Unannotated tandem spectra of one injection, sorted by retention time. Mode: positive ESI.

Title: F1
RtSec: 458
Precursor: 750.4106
msms:
  709.3831: 100
  711.3834: 49
  710.3858: 43
  712.3863: 20
  198.9568: 8
  713.3911: 4
  216.9682: 2
  693.3469: 2
  194.9854: 2
  747.4853: 2

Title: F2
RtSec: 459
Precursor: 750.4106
msms:
  709.3815: 100
  711.3816: 54
  710.3860: 41
  712.3859: 22
  198.9570: 9
  713.3888: 4

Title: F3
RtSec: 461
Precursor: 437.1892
msms:
  437.1879: 100
  435.2258: 5
  71.9501: 4
  114.1011: 4
  209.0628: 4
  303.1122: 4

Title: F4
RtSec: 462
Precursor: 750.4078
msms:
  709.3829: 100
  711.3823: 51
  710.3865: 46
  712.3843: 20
  198.9543: 5
  713.3897: 4
  693.3489: 3

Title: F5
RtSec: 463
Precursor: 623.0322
msms:
  540.0040: 100
  623.0319: 86
  477.9860: 34
  558.0156: 27
  393.9641: 21
  455.9831: 18
  475.9895: 17
  415.9652: 15
  413.9705: 13
  331.9455: 12
  351.9529: 9
  541.0074: 8
  457.9794: 7
  353.9479: 5
  291.9277: 5
  269.9249: 4
  395.9620: 4
  125.9671: 4

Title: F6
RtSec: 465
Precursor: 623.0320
msms:
  540.0032: 100
  623.0329: 86
  477.9861: 36
  558.0165: 31
  455.9836: 23
  393.9656: 21
  475.9904: 21
  415.9669: 14
  413.9712: 14
  331.9452: 13
  351.9525: 12
  541.0081: 9
  289.9327: 7
  478.9875: 5
  457.9823: 5
  290.9164: 5
  125.9669: 5
  291.9254: 4

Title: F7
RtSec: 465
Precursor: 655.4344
msms:
  655.4340: 100
  460.2899: 97
  461.2947: 25
  445.2651: 22
  446.2682: 14
  462.2968: 6
  283.2544: 5
  417.2279: 4
  255.1238: 3
  311.2815: 3
  228.1317: 3
  443.2947: 2
  265.0950: 2
  370.3302: 2
  196.9783: 2
  447.2749: 2

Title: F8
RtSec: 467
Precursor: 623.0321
msms:
  540.0044: 100
  623.0317: 97
  477.9851: 41
  558.0164: 39
  393.9646: 27
  475.9906: 26
  413.9709: 20
  455.9819: 20
  415.9676: 16
  331.9444: 13
  541.0064: 10
  289.9314: 9
  351.9519: 8
  353.9452: 7
  457.9779: 7
  125.9656: 4
  333.9410: 4
  329.9485: 4

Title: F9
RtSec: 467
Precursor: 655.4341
msms:
  460.2896: 100
  655.4359: 100
  445.2674: 29
  461.2932: 29
  283.2531: 10
  446.2713: 7
  462.2951: 6
  311.2822: 5
  418.2419: 4
  255.1203: 3
  653.2975: 3
  297.2869: 3
  417.2384: 3
  228.1379: 3
  443.2882: 2
  447.2721: 2

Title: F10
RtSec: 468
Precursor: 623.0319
msms:
  540.0042: 100
  623.0319: 92
  477.9855: 38
  558.0139: 32
  475.9912: 25
  393.9652: 23
  455.9829: 21
  415.9654: 14
  413.9702: 13
  331.9449: 12
  351.9529: 8
  457.9812: 8
  541.0065: 7
  289.9325: 6
  291.9255: 5
  353.9515: 4
  352.9350: 4
  395.9604: 4

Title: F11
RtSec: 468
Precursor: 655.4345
msms:
  460.2901: 100
  655.4327: 91
  445.2691: 39
  461.2958: 37
  283.2517: 21
  311.2840: 8
  331.8987: 7
  370.3283: 6
  478.3018: 6

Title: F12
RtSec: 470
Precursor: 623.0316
msms:
  540.0047: 100
  623.0309: 88
  477.9849: 41
  558.0142: 32
  393.9645: 23
  475.9902: 23
  455.9825: 19
  413.9692: 15
  415.9660: 14
  541.0067: 11
  331.9456: 10
  289.9319: 8
  351.9518: 8
  457.9814: 7
  291.9279: 5
  373.9556: 5
  478.9832: 5
  416.9529: 5

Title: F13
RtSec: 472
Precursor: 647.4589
msms:
  647.4589: 100
  608.4197: 40
  347.1707: 20
  441.2874: 19
  609.4247: 14
  291.1014: 8
  442.2877: 7
  147.0930: 7
  645.5142: 5
  385.2223: 5
  349.1735: 5
  348.1667: 4
  591.3898: 4
  645.3622: 3
  644.6635: 3
  237.0967: 3

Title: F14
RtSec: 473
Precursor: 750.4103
msms:
  709.3828: 100
  711.3814: 55
  710.3848: 55
  712.3860: 19
  713.3865: 4
  693.3461: 3

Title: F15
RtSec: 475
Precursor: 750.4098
msms:
  709.3824: 100
  711.3818: 55
  710.3853: 54
  712.3839: 20
  713.3867: 4
  693.3513: 3

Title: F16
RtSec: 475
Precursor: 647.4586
msms:
  647.4592: 100
  608.4172: 31
  441.2864: 26
  347.1694: 17
  147.0930: 10
  609.4313: 9
  291.1082: 7
  645.4849: 6
  385.2178: 6
  645.3801: 5
  348.1709: 5
  189.1462: 5
  645.3491: 4
  184.8690: 4
  591.3944: 4
  329.1590: 4
  403.2336: 3
  442.2938: 3

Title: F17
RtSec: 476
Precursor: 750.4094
msms:
  709.3821: 100
  711.3823: 53
  710.3866: 48
  712.3842: 18
  693.3515: 3
  713.3846: 3
  198.9570: 2

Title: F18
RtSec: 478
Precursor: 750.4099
msms:
  709.3819: 100
  711.3821: 55
  710.3847: 52
  712.3843: 22
  311.2839: 3
  713.3840: 3
  283.2537: 3
  198.9576: 3
  693.3517: 3

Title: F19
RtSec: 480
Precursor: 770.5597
msms:
  283.2520: 100
  311.2836: 98
  770.5640: 69
  340.3120: 45
  368.3480: 39
  284.2552: 18
  341.3125: 14
  312.2878: 13
  646.5820: 12
  408.3380: 10
  369.3490: 9
  647.5714: 8
  380.3066: 8
  194.9848: 6
  767.4873: 5
  158.9455: 4
  767.4485: 4
  123.0163: 4

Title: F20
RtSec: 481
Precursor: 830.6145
msms:
  830.6133: 100
  770.5594: 18
  771.5587: 15
  283.2510: 8
  311.2837: 5
  340.3101: 4
  828.1553: 4

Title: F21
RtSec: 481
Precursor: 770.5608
msms:
  283.2524: 100
  311.2847: 94
  770.5592: 59
  368.3448: 37
  340.3124: 31
  284.2540: 23
  312.2864: 13
  369.3438: 11
  646.5685: 9
  341.3198: 8
  408.3362: 7
  380.3049: 7
  194.9857: 5
  437.1923: 5
  198.9592: 5
  767.4917: 5
  285.2632: 4
  647.5833: 4

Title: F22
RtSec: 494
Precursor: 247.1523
msms:
  124.0610: 100
  148.0637: 21
  165.0924: 16
  125.0644: 9
  107.0323: 6
  83.0296: 4

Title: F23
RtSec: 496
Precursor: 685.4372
msms:
  685.4373: 100

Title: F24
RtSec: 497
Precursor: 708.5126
msms:
  551.3279: 100
  495.2628: 89
  607.3911: 88
  663.4566: 50
  664.4576: 46
  552.3307: 37
  496.2691: 36
  608.3929: 32
  439.1990: 16
  665.4607: 11
  609.4011: 11
  553.3361: 7
  705.4835: 5
  440.1955: 5
  437.1915: 4
  537.4789: 4
  216.9048: 3
  705.3395: 3

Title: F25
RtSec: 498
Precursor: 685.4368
msms:
  685.4376: 100

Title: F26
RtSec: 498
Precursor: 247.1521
msms:
  124.0613: 100
  148.0644: 23
  107.0328: 11
  165.0900: 8
  125.0631: 6
  149.0657: 5

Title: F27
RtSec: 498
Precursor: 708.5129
msms:
  551.3279: 100
  607.3906: 83
  495.2620: 76
  663.4542: 52
  608.3952: 37
  664.4557: 32
  552.3300: 30
  496.2650: 24
  439.1992: 12
  609.3993: 9
  665.4629: 8
  553.3369: 7
  497.2651: 6
  440.1993: 5

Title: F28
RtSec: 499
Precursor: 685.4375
msms:
  685.4368: 100

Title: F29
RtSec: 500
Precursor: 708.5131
msms:
  551.3268: 100
  495.2631: 83
  607.3896: 83
  663.4554: 63
  552.3292: 38
  608.3937: 36
  664.4570: 28
  496.2677: 28
  439.1984: 15
  665.4645: 10
  553.3342: 8
  497.2717: 7
  609.4044: 6
  440.2008: 5
  196.9793: 3
  383.1357: 2

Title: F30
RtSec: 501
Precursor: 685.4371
msms:
  685.4369: 100

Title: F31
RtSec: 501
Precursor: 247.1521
msms:
  124.0615: 100
  148.0641: 25
  165.0929: 11
  83.0284: 8
  125.0632: 7
  107.0333: 6
  189.0898: 2

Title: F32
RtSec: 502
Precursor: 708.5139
msms:
  551.3272: 100
  607.3905: 90
  495.2625: 78
  663.4543: 61
  552.3310: 43
  608.3962: 40
  664.4566: 33
  496.2662: 27
  439.1978: 13
  665.4574: 10
  553.3336: 9
  609.3954: 8
  497.2683: 6
  440.2018: 5
  383.1277: 2
  708.5063: 2

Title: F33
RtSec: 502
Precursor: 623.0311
msms:
  540.0038: 100
  623.0323: 96
  477.9851: 33
  558.0155: 28
  475.9904: 22
  393.9638: 20
  413.9703: 13
  455.9831: 13
  541.0059: 11
  331.9438: 10
  415.9649: 10
  457.9799: 7
  289.9314: 7
  351.9504: 6
  269.9253: 5
  395.9622: 5
  493.9948: 5
  291.9265: 5

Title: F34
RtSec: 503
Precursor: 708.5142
msms:
  551.3261: 100
  607.3909: 86
  495.2638: 79
  663.4538: 55
  608.3932: 42
  552.3315: 39
  664.4547: 34
  496.2670: 31
  439.1987: 18
  665.4600: 11
  553.3333: 8
  609.3961: 7
  440.2024: 6
  497.2670: 4
  708.5099: 2

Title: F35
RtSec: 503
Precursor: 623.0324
msms:
  540.0037: 100
  623.0322: 86
  477.9862: 37
  558.0160: 29
  393.9627: 24
  475.9907: 18
  413.9718: 16
  455.9828: 14
  415.9671: 13
  331.9438: 11
  351.9520: 11
  541.0126: 8
  289.9309: 6
  333.9366: 4
  287.9346: 4
  329.9499: 4
  478.9821: 4
  311.9360: 4

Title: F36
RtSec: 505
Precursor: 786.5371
msms:
  124.0616: 100
  551.3271: 31
  607.3907: 31
  663.4557: 24
  495.2635: 20
  122.0703: 12
  552.3312: 12
  664.4592: 12
  608.3962: 11
  125.0606: 11
  105.0423: 9
  496.2649: 6
  553.3380: 4
  439.1998: 4
  665.4629: 3
  497.2652: 2
  609.4017: 2
  123.0666: 2

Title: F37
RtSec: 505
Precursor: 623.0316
msms:
  540.0045: 100
  623.0309: 82
  477.9863: 35
  558.0147: 31
  393.9627: 24
  475.9895: 21
  455.9824: 21
  413.9723: 15
  331.9435: 14
  415.9671: 10
  351.9537: 9
  541.0067: 9
  373.9579: 7
  289.9314: 6
  333.9380: 6
  457.9759: 5
  291.9275: 5
  353.9496: 4

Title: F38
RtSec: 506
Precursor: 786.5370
msms:
  124.0612: 100
  495.2632: 28
  551.3283: 28
  607.3887: 25
  663.4562: 19
  608.3925: 16
  125.0626: 14
  122.0702: 12
  664.4615: 11
  552.3318: 11
  105.0422: 10
  496.2669: 5
  439.1977: 3
  665.4689: 3
  609.3970: 3
  123.0643: 3
  130.1343: 2
  784.1360: 2

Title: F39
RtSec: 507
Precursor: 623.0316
msms:
  540.0047: 100
  623.0310: 91
  477.9877: 43
  558.0153: 33
  393.9639: 26
  475.9888: 23
  455.9835: 22
  351.9522: 14
  541.0060: 12
  331.9429: 12
  415.9669: 11
  413.9700: 10
  353.9474: 7
  289.9299: 6
  457.9784: 6
  287.9326: 6
  269.9235: 5
  329.9470: 5

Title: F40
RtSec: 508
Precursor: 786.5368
msms:
  124.0616: 100
  551.3279: 34
  607.3915: 30
  663.4539: 26
  495.2621: 20
  664.4564: 15
  608.3883: 13
  122.0708: 12
  552.3332: 11
  105.0418: 9
  125.0619: 8
  496.2636: 7
  439.1974: 3
  123.0649: 3
  665.4528: 3
  784.1183: 3

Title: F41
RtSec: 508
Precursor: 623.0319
msms:
  540.0064: 100
  623.0304: 83
  477.9860: 40
  558.0130: 33
  393.9646: 20
  475.9916: 17
  415.9692: 14
  455.9831: 14
  413.9707: 14
  541.0072: 13
  331.9443: 9
  457.9814: 8
  373.9563: 6
  289.9340: 6
  395.9566: 5
  351.9513: 5
  125.9661: 5
  292.9147: 5

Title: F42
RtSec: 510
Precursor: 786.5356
msms:
  124.0615: 100
  607.3910: 40
  551.3254: 39
  495.2646: 33
  663.4506: 19
  105.0424: 17
  552.3305: 16
  608.3971: 15
  122.0705: 15
  125.0605: 12
  664.4561: 12
  496.2668: 10
  553.3319: 5
  609.4033: 5
  123.0650: 5
  90.9472: 4
  784.1197: 4
  439.2016: 3

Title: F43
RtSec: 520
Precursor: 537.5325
msms:
  282.2671: 100
  299.2947: 22
  283.2701: 20
  281.2816: 18
  311.2862: 17
  256.2488: 13
  284.2827: 12
  90.9474: 6
  226.9347: 5
  312.2880: 5
  158.9416: 4
  257.2528: 3
  124.0609: 3
  300.2941: 3
  264.2534: 3
  535.3209: 3

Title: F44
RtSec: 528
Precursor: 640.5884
msms:
  283.2514: 100
  311.2860: 35
  255.2178: 27
  284.2544: 25
  640.5910: 19
  226.9337: 12
  158.9447: 12
  312.2880: 11
  207.9407: 8
  437.1895: 7
  90.9488: 6
  438.1952: 5

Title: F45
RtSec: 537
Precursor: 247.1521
msms:
  124.0612: 100
  148.0641: 27
  165.0928: 10
  107.0329: 7
  125.0653: 6
  83.0296: 5
  189.0950: 3
  149.0703: 2

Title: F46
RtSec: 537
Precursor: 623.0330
msms:
  540.0043: 100
  623.0318: 93
  558.0201: 35
  477.9847: 35
  475.9883: 24
  455.9809: 22
  393.9668: 19
  413.9736: 17
  415.9688: 15
  331.9438: 13
  457.9794: 12
  289.9303: 10
  351.9537: 8
  541.0125: 6
  283.2551: 5
  290.9138: 5
  269.9270: 5
  291.9349: 4

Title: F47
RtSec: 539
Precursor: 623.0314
msms:
  623.0317: 100
  540.0046: 96
  477.9859: 37
  558.0123: 23
  475.9903: 19
  393.9616: 19
  455.9839: 17
  415.9688: 14
  413.9721: 10
  331.9435: 10
  541.0082: 9
  457.9819: 9
  289.9305: 7
  269.9229: 5
  351.9522: 5
  373.9578: 5
  353.9424: 5
  349.9510: 4

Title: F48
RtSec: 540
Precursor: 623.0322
msms:
  540.0051: 100
  623.0306: 94
  477.9843: 35
  558.0173: 30
  475.9915: 23
  455.9840: 22
  393.9638: 15
  415.9665: 13
  413.9712: 12
  351.9506: 10
  331.9440: 9
  541.0046: 8
  158.9422: 7
  457.9815: 7
  602.0317: 7
  395.9608: 6
  290.9143: 6
  216.9064: 5

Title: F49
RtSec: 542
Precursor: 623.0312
msms:
  623.0315: 100
  540.0040: 97
  477.9850: 40
  558.0150: 32
  475.9899: 24
  393.9640: 23
  415.9657: 17
  455.9836: 13
  331.9440: 13
  351.9515: 11
  413.9724: 10
  541.0085: 9
  333.9432: 7
  457.9793: 7
  373.9566: 7
  287.9374: 6
  291.9287: 6
  289.9325: 6

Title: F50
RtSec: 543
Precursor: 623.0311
msms:
  540.0045: 100
  623.0315: 99
  477.9855: 42
  558.0161: 36
  393.9615: 23
  475.9901: 19
  455.9841: 19
  415.9662: 18
  331.9445: 17
  413.9724: 12
  351.9528: 10
  541.0103: 8
  289.9290: 8
  309.9392: 6
  457.9810: 6
  353.9467: 6
  125.9660: 5
  329.9491: 5

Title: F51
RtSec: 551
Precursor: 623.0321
msms:
  540.0038: 100
  623.0315: 90
  477.9868: 37
  558.0139: 32
  393.9637: 26
  475.9889: 22
  455.9830: 20
  415.9663: 15
  331.9445: 14
  413.9706: 13
  351.9516: 9
  541.0058: 8
  289.9313: 7
  457.9778: 6
  395.9603: 5
  290.9171: 5
  333.9414: 5
  373.9601: 5

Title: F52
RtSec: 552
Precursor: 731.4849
msms:
  194.9843: 100
  537.4847: 15
  731.4841: 12
  226.9345: 8
  195.9878: 6
  538.4963: 4
  560.4759: 3
  539.4888: 3
  216.9028: 2
  729.4701: 2
  176.9711: 2

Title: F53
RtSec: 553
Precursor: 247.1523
msms:
  124.0615: 100
  148.0642: 24
  107.0324: 13
  165.0923: 8
  125.0644: 6
  83.0295: 4

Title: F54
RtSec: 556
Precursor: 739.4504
msms:
  739.4541: 100
  198.9568: 60
  226.9362: 18
  216.9699: 10
  475.2374: 9
  200.9345: 7
  497.2260: 7
  176.9725: 5
  243.9261: 4
  158.9429: 4
  423.1825: 4
  216.9115: 4
  287.1852: 4
  264.9147: 3
  665.4035: 2
  476.2408: 2
  199.9570: 2
  174.9308: 2

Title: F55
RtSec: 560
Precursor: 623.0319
msms:
  540.0048: 100
  623.0312: 90
  477.9857: 35
  558.0164: 33
  475.9900: 21
  393.9635: 20
  455.9846: 19
  415.9666: 13
  413.9718: 11
  331.9463: 11
  541.0081: 9
  351.9525: 7
  289.9318: 7
  457.9783: 6
  478.9805: 4
  125.9657: 4
  269.9253: 4
  329.9520: 4

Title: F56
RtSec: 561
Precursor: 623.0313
msms:
  540.0040: 100
  623.0320: 91
  477.9859: 38
  558.0145: 34
  393.9636: 24
  475.9903: 21
  455.9826: 20
  413.9697: 15
  415.9658: 15
  331.9448: 11
  351.9514: 11
  541.0076: 8
  457.9781: 6
  289.9312: 6
  269.9238: 5
  353.9481: 5
  395.9607: 5
  329.9492: 4

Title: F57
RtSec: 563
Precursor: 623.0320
msms:
  540.0029: 100
  623.0317: 96
  477.9849: 37
  558.0154: 31
  393.9644: 25
  475.9904: 23
  455.9833: 19
  415.9674: 15
  331.9436: 13
  413.9699: 13
  541.0088: 9
  351.9517: 8
  457.9756: 6
  289.9315: 6
  269.9242: 5
  287.9335: 5
  395.9624: 4

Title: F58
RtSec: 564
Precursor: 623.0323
msms:
  540.0043: 100
  623.0322: 87
  477.9862: 40
  558.0151: 35
  393.9644: 26
  475.9905: 26
  455.9829: 19
  413.9713: 18
  415.9667: 16
  331.9452: 13
  351.9514: 11
  541.0088: 11
  289.9321: 7
  457.9788: 7
  291.9272: 5
  478.9857: 5
  353.9479: 5
  269.9237: 5

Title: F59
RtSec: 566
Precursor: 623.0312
msms:
  540.0040: 100
  623.0308: 97
  477.9861: 43
  558.0159: 36
  393.9631: 27
  475.9894: 25
  455.9826: 21
  415.9665: 17
  413.9713: 14
  331.9432: 13
  541.0054: 11
  351.9512: 10
  289.9316: 8
  457.9771: 7
  395.9597: 6
  287.9359: 6
  269.9236: 5
  373.9568: 5

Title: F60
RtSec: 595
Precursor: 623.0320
msms:
  540.0042: 100
  623.0314: 96
  477.9859: 40
  558.0149: 36
  393.9639: 25
  475.9900: 24
  455.9832: 20
  413.9715: 16
  415.9651: 15
  331.9440: 15
  541.0070: 11
  351.9525: 9
  289.9317: 7
  457.9784: 6
  373.9578: 5
  353.9445: 5
  329.9483: 5
  395.9582: 5

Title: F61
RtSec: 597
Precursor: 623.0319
msms:
  540.0037: 100
  623.0317: 89
  477.9855: 38
  558.0160: 31
  393.9637: 24
  475.9894: 23
  455.9828: 21
  413.9718: 16
  415.9668: 14
  331.9444: 12
  541.0048: 9
  351.9521: 8
  289.9319: 8
  457.9792: 6
  353.9489: 5
  291.9269: 5
  269.9249: 5
  373.9579: 4

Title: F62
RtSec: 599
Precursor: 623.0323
msms:
  540.0042: 100
  623.0316: 91
  477.9857: 36
  558.0149: 33
  393.9641: 24
  475.9902: 22
  455.9830: 19
  413.9707: 14
  331.9438: 13
  415.9654: 13
  351.9516: 9
  541.0060: 8
  289.9312: 7
  457.9783: 6
  269.9236: 5
  287.9370: 5
  290.9162: 4
  353.9471: 4

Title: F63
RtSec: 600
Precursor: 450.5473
msms:
  187.0076: 100
  205.0213: 90
  130.9770: 74
  223.0329: 72
  148.9890: 62
  167.0011: 27
  209.0186: 20
  112.9642: 16
  156.9967: 12
  301.1301: 12
  405.0225: 11
  188.0113: 11
  184.9712: 10
  238.9597: 9
  98.9471: 9

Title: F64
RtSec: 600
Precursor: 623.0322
msms:
  623.0311: 100
  540.0038: 99
  477.9859: 36
  558.0150: 31
  393.9634: 23
  455.9822: 20
  475.9911: 20
  413.9710: 15
  415.9676: 12
  331.9447: 11
  541.0070: 9
  351.9522: 8
  457.9800: 6
  289.9321: 6
  287.9362: 5
  291.9267: 4
  269.9245: 4

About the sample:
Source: Staphylococcus sp.
Instrument: impact HD
Setting: human skin isolate
Medium: TSB
Material: culture extract of skin isolate
Extract: SPE HLB, 100% MeOH elution
Study: Human Skin Microbiome Isolates
